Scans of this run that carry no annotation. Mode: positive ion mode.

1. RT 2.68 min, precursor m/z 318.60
strong (>30%): 122.0696 220.1169 315.0879
medium (5-30%): 81.0417 107.0421 107.0479 123.0736 137.0761 139.0737 160.0556 180.0860 202.1085 213.0413 312.1320 316.0904 316.1678 316.1802 317.0520

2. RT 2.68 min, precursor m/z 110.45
strong (>30%): 58.0643
medium (5-30%): 59.0720 65.0363
weak (<5%): 51.0211 53.0371 55.0160 55.0192 55.0525 56.0475 66.0340 67.0521 67.0544 70.0624 77.0371 79.0536 92.0453 93.0420 96.0421

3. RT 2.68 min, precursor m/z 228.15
strong (>30%): 55.0525 58.0621 58.0643 77.0359 79.0511 79.0536 83.0457 91.0527 93.0664 107.0451 111.0439 146.0578 155.0691 155.0726 162.0546 165.0509 178.0854 224.1256

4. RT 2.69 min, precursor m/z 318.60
strong (>30%): 122.0681 122.0712 220.1170 315.0781 315.0855 315.0930
medium (5-30%): 107.0451 107.0480 123.0752 160.0592 202.1046 202.1126 213.0435 220.1066 220.1212 220.1254 315.1030 317.0547

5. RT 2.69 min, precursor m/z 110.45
strong (>30%): 58.0643
medium (5-30%): 59.0709 59.0730
weak (<5%): 51.0221 53.0371 55.0546 56.0475 65.0351 65.0374 70.0635 71.0458 77.0384 78.0322 92.0480 93.0420 93.0447 96.0421 96.0462

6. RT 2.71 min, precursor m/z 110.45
strong (>30%): 58.0643
medium (5-30%): 56.0486 59.0709 65.0374 96.0435
weak (<5%): 51.0211 53.0381 55.0161 66.0306 68.0235 70.0647 77.0347 77.0384 78.0322 84.0414 84.0453 93.0420 97.0504

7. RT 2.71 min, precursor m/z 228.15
strong (>30%): 55.0525 58.0643 77.0359 79.0536 83.0483 91.0514 93.0650 93.0677 107.0451 107.0480 111.0424 121.0620 121.0651 155.0673 155.0708 158.0887 165.0527 224.1257

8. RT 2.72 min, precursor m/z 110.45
strong (>30%): 58.0643
medium (5-30%): 56.0486 59.0709 65.0363 65.0385 96.0421
weak (<5%): 51.0221 53.0371 56.0517 68.0246 71.0458 71.0481 77.0359 78.0334 80.0138 92.0480 93.0433 97.0504

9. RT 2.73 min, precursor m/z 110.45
strong (>30%): 58.0642
medium (5-30%): 59.0720 96.0421
weak (<5%): 51.0211 55.0514 55.0535 56.0475 56.0506 65.0374 70.0623 71.0469 77.0359 77.0383 78.0322 79.0511 91.0514 93.0420 93.0460

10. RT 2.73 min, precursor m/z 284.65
strong (>30%): 123.0783 281.1063
medium (5-30%): 122.0681 122.0727 124.0770 124.0833 132.0639 132.0687 134.0930 160.0574 165.0743 201.0462 258.1459 266.9966 281.0969 281.1016 281.1181 282.2184

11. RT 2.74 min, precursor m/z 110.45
strong (>30%): 58.0642
medium (5-30%): 59.0720
weak (<5%): 51.0211 53.0371 55.0525 56.0464 56.0485 65.0362 65.0396 67.0532 70.0647 77.0334 77.0371 79.0536 93.0420 93.0460 96.0407 96.0434

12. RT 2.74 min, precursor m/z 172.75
strong (>30%): 55.0535 70.0635 77.0371 80.0465 88.0742 107.0465 117.0536 118.0627 130.0614 132.0800 132.0961 132.0994 135.0408 135.0440 146.0594 160.0717 160.0752 165.0978

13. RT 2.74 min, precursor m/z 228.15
strong (>30%): 55.0525 58.0653 77.0359 79.0523 91.0527 93.0663 111.0409 111.0439 119.0471 121.0620 130.0614 130.0646 144.0761 144.0795 165.0545 190.1218 190.1257 225.1671

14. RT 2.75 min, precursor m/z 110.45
strong (>30%): 58.0642
medium (5-30%): 59.0709
weak (<5%): 51.0211 53.0360 55.0535 56.0485 59.0666 65.0374 65.0408 66.0318 70.0647 77.0359 77.0384 79.0511 79.0536 93.0433 93.0460 96.0421

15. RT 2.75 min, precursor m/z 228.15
strong (>30%): 55.0535 59.0482 77.0359 79.0548 91.0527 92.0467 93.0677 96.0421 96.0448 108.0437 111.0439 130.0614 144.0779 144.0812 146.0951 190.1199 224.1319 225.1650

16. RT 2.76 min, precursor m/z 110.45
strong (>30%): 58.0642
medium (5-30%): 59.0709 65.0374
weak (<5%): 51.0221 53.0381 55.0504 55.0535 56.0485 66.0318 70.0635 77.0384 79.0511 79.0536 86.0935 86.0961 93.0406 93.0447 106.0626

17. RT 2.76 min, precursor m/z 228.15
strong (>30%): 55.0535 59.0461 77.0371 79.0524 91.0527 91.0554 93.0691 96.0407 107.0450 111.0424 119.0486 121.0620 144.0762 165.0509 165.0563 190.1218 193.0968 224.1298

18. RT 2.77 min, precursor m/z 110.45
strong (>30%): 58.0642
medium (5-30%): 59.0709
weak (<5%): 51.0211 53.0360 55.0525 55.0546 56.0485 65.0362 65.0385 66.0317 67.0532 70.0647 77.0359 77.0383 79.0548 91.0527 93.0406 93.0433

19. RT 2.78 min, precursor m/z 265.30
strong (>30%): 58.0632
medium (5-30%): 59.0665 70.0612 107.0479 120.0755 124.0739 140.0654 140.0688 144.0795 150.0719 170.0953 172.1079 194.0479 203.0816 258.1390 258.1458 258.1503 259.1030

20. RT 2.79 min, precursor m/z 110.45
strong (>30%): 58.0642
medium (5-30%): 59.0719
weak (<5%): 51.0221 53.0370 55.0525 56.0475 56.0506 65.0374 67.0543 70.0635 77.0371 79.0511 79.0536 80.0490 91.0527 92.0480 93.0406 93.0446

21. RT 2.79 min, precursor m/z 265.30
strong (>30%): 58.0632 140.0654 140.0688
medium (5-30%): 70.0623 106.0640 120.0785 126.0898 135.1109 156.0793 187.0796 201.0979 203.1216 215.1138 241.0925 258.1390 258.1436 258.1526 263.1363

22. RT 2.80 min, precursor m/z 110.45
strong (>30%): 58.0642
medium (5-30%): 59.0719 65.0374
weak (<5%): 51.0231 53.0370 55.0514 56.0475 65.0351 66.0329 67.0509 67.0543 69.0321 70.0635 70.0658 77.0371 79.0548 93.0406 93.0446

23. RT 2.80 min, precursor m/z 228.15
strong (>30%): 55.0514 55.0546 58.0642 77.0359 79.0511 79.0536 91.0514 91.0554 93.0677 107.0464 111.0424 119.0470 119.0501 120.0539 155.0672 165.0526 224.1234 224.1276

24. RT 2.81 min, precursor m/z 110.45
strong (>30%): 58.0642
medium (5-30%): 59.0709
weak (<5%): 51.0221 53.0370 53.0391 55.0525 56.0475 56.0496 65.0374 66.0317 67.0520 69.0438 70.0623 77.0359 77.0383 91.0500 93.0406 93.0433

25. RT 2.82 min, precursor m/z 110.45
strong (>30%): 58.0642
medium (5-30%): 59.0709 65.0362
weak (<5%): 53.0360 53.0381 55.0514 55.0535 56.0475 66.0317 70.0612 70.0635 77.0371 79.0548 80.0477 86.0948 91.0527 93.0392 93.0433

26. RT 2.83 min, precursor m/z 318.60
strong (>30%): 220.1169 314.1616
medium (5-30%): 107.0479 107.0508 122.0712 148.0580 148.0614 148.0648 213.0454 220.1294 221.1220 314.1517 314.1740 315.0754 315.0829 315.1627 315.1701 316.1653

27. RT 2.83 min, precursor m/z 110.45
strong (>30%): 58.0642
medium (5-30%): 59.0709
weak (<5%): 53.0381 55.0504 55.0535 56.0485 65.0374 66.0306 70.0635 77.0383 79.0523 80.0477 86.0935 91.0500 91.0527 91.0554 93.0419

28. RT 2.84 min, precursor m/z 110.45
strong (>30%): 58.0642
medium (5-30%): 59.0719 65.0362
weak (<5%): 51.0211 55.0514 55.0535 56.0485 66.0329 70.0623 70.0647 77.0359 77.0396 79.0536 80.0452 80.0490 91.0527 93.0433 93.0460

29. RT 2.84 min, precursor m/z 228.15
strong (>30%): 55.0525 55.0546 58.0621 58.0642 77.0359 77.0383 79.0523 91.0487 91.0527 93.0677 93.0704 107.0436 107.0479 111.0409 111.0439 146.0781 155.0690 165.0544

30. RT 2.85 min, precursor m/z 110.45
strong (>30%): 58.0642
medium (5-30%): 59.0719 65.0374
weak (<5%): 51.0221 53.0381 55.0525 56.0485 67.0543 69.0438 70.0635 77.0371 79.0511 80.0477 86.0961 91.0514 91.0540 93.0433 93.0460

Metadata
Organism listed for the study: Water
Method: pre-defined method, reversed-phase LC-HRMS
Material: river water passive sampler extract
Keywords: Network
